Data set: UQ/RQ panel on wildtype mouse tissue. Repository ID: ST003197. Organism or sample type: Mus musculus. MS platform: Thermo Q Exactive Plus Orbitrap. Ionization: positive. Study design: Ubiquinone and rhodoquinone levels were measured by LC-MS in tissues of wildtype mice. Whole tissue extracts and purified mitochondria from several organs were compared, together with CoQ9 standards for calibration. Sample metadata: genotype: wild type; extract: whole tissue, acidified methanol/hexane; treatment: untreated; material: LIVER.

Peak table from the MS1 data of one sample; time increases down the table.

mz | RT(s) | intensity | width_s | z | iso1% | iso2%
812.546 | 221 | 2.5e4 | 5 | - | - | -
682.564 | 227 | 1.7e4 | 7 | 1 | 53 | -
786.505 | 232 | 3.8e4 | 7 | - | - | -
834.532 | 233 | 2.5e4 | 28 | 1 | 65 | -
784.576 | 234 | 3.3e4 | 5 | - | - | -
787.510 | 234 | 2.1e4 | 4 | - | - | -
625.518 | 235 | 4.0e4 | 22 | 1 | 57 | -
731.527 | 235 | 2.2e4 | 8 | - | - | -
859.530 | 235 | 2.0e4 | 33 | - | - | -
712.488 | 236 | 3.8e4 | 11 | - | - | -
888.568 | 236 | 2.8e4 | 18 | 1 | 83 | -
885.546 | 236 | 2.5e4 | 15 | - | - | -
811.515 | 236 | 1.9e4 | 2 | - | - | -
626.528 | 237 | 2.0e4 | 8 | - | - | -
902.581 | 237 | 2.2e4 | 17 | 1 | 71 | -
841.541 | 238 | 2.7e4 | 14 | 1 | 37 | -
884.539 | 238 | 2.2e4 | 14 | - | - | -
713.490 | 238 | 1.8e4 | 8 | - | - | -
876.552 | 238 | 1.8e4 | 21 | - | - | -
653.548 | 238 | 1.8e4 | 13 | - | - | -
846.630 | 238 | 1.5e4 | 9 | - | - | -
760.602 | 239 | 3.7e4 | 9 | - | - | -
819.582 | 239 | 2.8e4 | 11 | - | - | -
762.222 | 239 | 2.2e4 | 8 | - | - | -
762.277 | 239 | 1.6e4 | 4 | - | - | -
726.542 | 239 | 1.6e4 | 10 | - | - | -
743.548 | 240 | 3.4e4 | 21 | - | - | -
787.612 | 240 | 3.0e4 | 14 | - | - | -
733.560 | 240 | 2.6e4 | 16 | - | - | -
724.521 | 240 | 2.4e4 | 12 | 1 | 53 | -
624.509 | 240 | 1.8e4 | 12 | - | - | -
641.557 | 241 | 2.2e4 | 12 | - | - | -
821.590 | 241 | 1.7e4 | 14 | - | - | -
870.722 | 242 | 2.2e4 | 3 | 1 | 65 | -
724.527 | 242 | 2.1e4 | 10 | - | - | -
833.584 | 242 | 3.3e4 | 12 | - | - | -
820.599 | 242 | 3.2e4 | 14 | 1 | 59 | -
729.557 | 242 | 3.1e4 | 31 | - | - | -
747.569 | 242 | 2.8e4 | 20 | - | - | -
748.546 | 242 | 2.4e4 | 6 | - | - | -
